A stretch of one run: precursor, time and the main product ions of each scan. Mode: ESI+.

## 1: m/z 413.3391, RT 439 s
```text
411.3403 | 100
311.2982 | 87
325.3051 | 87
411.2987 | 54
203.1796 | 53
395.0173 | 48
243.1479 | 47
245.0701 | 47
151.0174 | 42
325.7111 | 42
171.1435 | 39
146.9055 | 38
157.0486 | 38
204.8224 | 38
307.1841 | 38
226.8720 | 37
117.0691 | 35
367.2243 | 35
201.1592 | 34
241.9305 | 34
309.8896 | 34
410.4402 | 34
```

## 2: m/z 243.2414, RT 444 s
```text
241.2007 | 100
117.1014 | 98
208.2139 | 88
223.1980 | 80
159.0275 | 79
172.1101 | 79
222.8376 | 79
145.1140 | 77
155.0648 | 75
184.9485 | 61
227.1240 | 61
113.9444 | 32
```

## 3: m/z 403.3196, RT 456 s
```text
171.1382 | 100
172.1424 | 20
403.3179 | 12
318.1663 | 11
367.3463 | 10
107.0852 | 9
401.3026 | 9
171.1714 | 9
212.9764 | 9
151.1495 | 8
219.1042 | 8
401.3775 | 8
115.0773 | 8
283.2638 | 8
312.3046 | 8
361.1479 | 8
120.9551 | 7
127.1113 | 7
159.0250 | 7
315.7747 | 7
101.0642 | 7
401.0282 | 6
```

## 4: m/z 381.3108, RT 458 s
```text
254.0576 | 100
228.1655 | 77
379.2512 | 77
311.0359 | 75
313.2052 | 67
340.1730 | 66
171.0125 | 64
352.7220 | 58
379.2843 | 58
320.8481 | 55
379.3310 | 53
328.9042 | 52
217.9861 | 50
298.3574 | 50
343.1672 | 48
358.1020 | 45
201.1167 | 41
352.7818 | 33
363.3405 | 22
239.1371 | 19
377.7010 | 19
```

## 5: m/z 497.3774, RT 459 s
```text
381.2798 | 100
488.3317 | 66
439.3120 | 61
107.9807 | 56
358.2112 | 56
450.4072 | 49
486.7410 | 49
364.2515 | 48
290.3544 | 44
321.2510 | 43
177.1140 | 42
271.1342 | 42
382.2796 | 41
228.1324 | 40
117.0883 | 39
394.3210 | 39
482.3560 | 39
355.2643 | 38
406.3857 | 38
479.3929 | 36
437.3097 | 35
469.3503 | 35
```

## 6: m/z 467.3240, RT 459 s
```text
465.3240 | 100
383.3169 | 98
463.9380 | 70
232.1841 | 68
306.2322 | 64
185.0781 | 63
140.9961 | 59
345.1313 | 59
446.7992 | 59
201.1618 | 58
291.2130 | 58
465.3707 | 56
164.9897 | 54
137.0984 | 53
425.2587 | 53
273.0611 | 52
169.0714 | 51
359.0214 | 51
148.8631 | 49
263.2395 | 49
283.2635 | 49
304.6776 | 49
```

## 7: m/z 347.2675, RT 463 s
```text
271.2658 | 100
313.8965 | 100
204.1567 | 94
300.0447 | 92
257.9970 | 86
273.1833 | 82
334.3190 | 82
324.1974 | 78
301.1764 | 76
345.2392 | 71
203.0521 | 67
337.7774 | 63
345.1985 | 59
345.0136 | 49
75.9798 | 47
340.8383 | 29
150.0092 | 12
```

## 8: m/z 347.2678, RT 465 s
```text
243.1362 | 100
291.2269 | 85
250.2186 | 84
345.2322 | 79
306.2744 | 75
151.1153 | 74
328.2914 | 67
165.9858 | 64
274.2038 | 64
342.8875 | 62
98.0403 | 52
345.0869 | 52
286.9062 | 49
209.0507 | 43
301.0001 | 39
345.1576 | 31
327.2753 | 20
```

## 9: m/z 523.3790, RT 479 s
```text
521.3448 | 100
447.3675 | 17
147.1153 | 16
352.3971 | 16
436.8273 | 13
400.2154 | 13
391.7922 | 13
423.3486 | 13
468.3082 | 13
472.3820 | 13
488.3215 | 13
521.4276 | 13
508.4431 | 12
170.8929 | 12
489.8679 | 12
507.4340 | 12
427.9223 | 12
374.9139 | 11
399.9089 | 11
513.1432 | 11
430.2845 | 11
229.1195 | 11
```

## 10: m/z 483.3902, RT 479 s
```text
481.3627 | 100
171.1046 | 19
227.1280 | 18
302.1991 | 16
481.2587 | 15
377.9990 | 13
165.0179 | 13
243.1670 | 13
412.3208 | 12
455.2053 | 12
476.3609 | 12
481.8057 | 12
228.1295 | 12
445.2821 | 12
413.3276 | 11
299.1796 | 11
377.2294 | 11
400.0243 | 11
439.1158 | 11
442.2219 | 11
88.1081 | 11
362.1657 | 11
```

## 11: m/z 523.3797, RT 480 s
```text
521.3472 | 100
498.3701 | 33
442.4814 | 31
133.0694 | 28
360.2821 | 27
194.0648 | 26
257.2460 | 25
363.2383 | 25
405.3155 | 25
507.3648 | 25
347.9915 | 24
154.9853 | 24
457.3435 | 23
488.3395 | 23
376.1750 | 23
107.0851 | 22
316.3300 | 22
364.0466 | 22
381.2953 | 22
488.8905 | 22
270.2470 | 22
383.2364 | 22
```

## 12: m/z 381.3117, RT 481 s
```text
180.0876 | 100
283.8905 | 91
311.7140 | 89
334.3441 | 83
133.1039 | 81
167.0078 | 81
364.2803 | 77
339.2563 | 72
131.0046 | 70
323.2698 | 70
187.1471 | 69
123.0454 | 67
199.0226 | 67
322.1187 | 67
317.3114 | 64
361.2386 | 64
278.0861 | 62
315.0008 | 62
379.3159 | 62
365.2667 | 56
196.1944 | 55
341.1981 | 53
```

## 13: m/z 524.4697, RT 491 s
```text
507.4263 | 100
508.4275 | 44
419.3726 | 27
177.1159 | 23
283.1710 | 18
265.1678 | 17
410.2467 | 16
509.4341 | 14
117.0881 | 12
295.2173 | 11
221.1364 | 11
260.1815 | 11
242.1473 | 11
131.0729 | 10
463.4194 | 10
284.1790 | 10
415.7875 | 10
522.6152 | 10
225.2533 | 9
507.3566 | 9
133.0859 | 9
419.2235 | 9
```

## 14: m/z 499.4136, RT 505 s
```text
497.3580 | 100
419.3789 | 69
195.1126 | 51
439.3311 | 51
462.8077 | 51
496.3515 | 47
496.8479 | 43
166.8356 | 42
497.2029 | 42
169.2062 | 41
242.1195 | 41
485.3290 | 40
261.2097 | 39
465.3437 | 39
226.9425 | 39
287.1861 | 39
341.1909 | 39
494.2209 | 37
87.9103 | 36
191.1045 | 36
415.2764 | 36
469.1397 | 36
```

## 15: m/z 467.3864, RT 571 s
```text
153.0271 | 100
465.3373 | 92
158.9599 | 77
265.9582 | 71
173.0854 | 70
182.0909 | 67
226.9531 | 67
465.3751 | 67
405.3201 | 64
366.4127 | 62
430.7269 | 61
433.2831 | 58
315.0081 | 56
357.0377 | 56
260.8658 | 55
345.0802 | 55
401.1402 | 53
463.3861 | 52
400.3116 | 50
464.3109 | 50
465.3073 | 50
431.3632 | 45
```

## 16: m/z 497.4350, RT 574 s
```text
226.9539 | 100
495.5630 | 29
384.7309 | 23
494.5755 | 22
362.9205 | 21
325.0188 | 19
294.9443 | 17
359.0940 | 17
270.9777 | 16
494.2525 | 16
129.9841 | 15
237.7855 | 15
390.4628 | 15
440.0619 | 15
489.8778 | 14
495.2577 | 14
343.9206 | 13
315.0142 | 13
316.2210 | 13
463.2708 | 13
495.3990 | 13
495.2181 | 12
```

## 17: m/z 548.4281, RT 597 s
```text
545.3716 | 100
278.2132 | 79
249.1923 | 76
359.3125 | 68
301.2719 | 58
267.1676 | 56
546.4059 | 52
336.2645 | 48
452.3440 | 47
338.2293 | 46
381.3300 | 46
490.3483 | 44
529.2670 | 43
432.9057 | 43
364.8369 | 42
365.2875 | 41
307.7318 | 40
307.2382 | 39
257.2493 | 39
175.1315 | 38
169.1957 | 37
366.2751 | 37
```

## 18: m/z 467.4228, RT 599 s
```text
217.9832 | 100
464.8396 | 98
442.1341 | 96
464.3009 | 86
315.0112 | 82
265.9581 | 81
441.6990 | 81
422.8452 | 79
234.9824 | 75
465.2380 | 74
270.9869 | 72
465.1693 | 72
382.0959 | 70
465.2852 | 70
465.5170 | 61
366.9000 | 60
465.5643 | 60
465.2079 | 58
465.3756 | 58
260.8655 | 54
115.1114 | 51
385.1869 | 51
```

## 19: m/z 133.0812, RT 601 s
```text
118.0526 | 100
98.0560 | 87
106.0650 | 85
87.0652 | 71
105.0582 | 65
97.9595 | 19
```

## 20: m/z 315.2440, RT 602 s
```text
313.3670 | 100
99.9608 | 76
174.8937 | 68
125.8559 | 64
313.2088 | 64
225.2590 | 51
```

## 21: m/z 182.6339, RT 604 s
```text
165.0580 | 100
136.0844 | 62
181.0957 | 48
107.0481 | 46
166.0601 | 41
98.9646 | 18
```

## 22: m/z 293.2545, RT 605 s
```text
160.1331 | 100
123.0454 | 12
98.0993 | 11
143.1334 | 11
158.9658 | 11
273.2094 | 10
140.1256 | 9
263.2753 | 9
152.1322 | 9
159.8441 | 5
274.2366 | 4
226.9769 | 4
```

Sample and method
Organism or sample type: Homo sapiens
Mass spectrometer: maXis
Preparation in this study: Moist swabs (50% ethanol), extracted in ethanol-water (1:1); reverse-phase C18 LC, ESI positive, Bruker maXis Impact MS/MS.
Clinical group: healthy
Method: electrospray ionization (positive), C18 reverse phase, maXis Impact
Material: skin swab
Extract: ethanol-water (1:1)
Data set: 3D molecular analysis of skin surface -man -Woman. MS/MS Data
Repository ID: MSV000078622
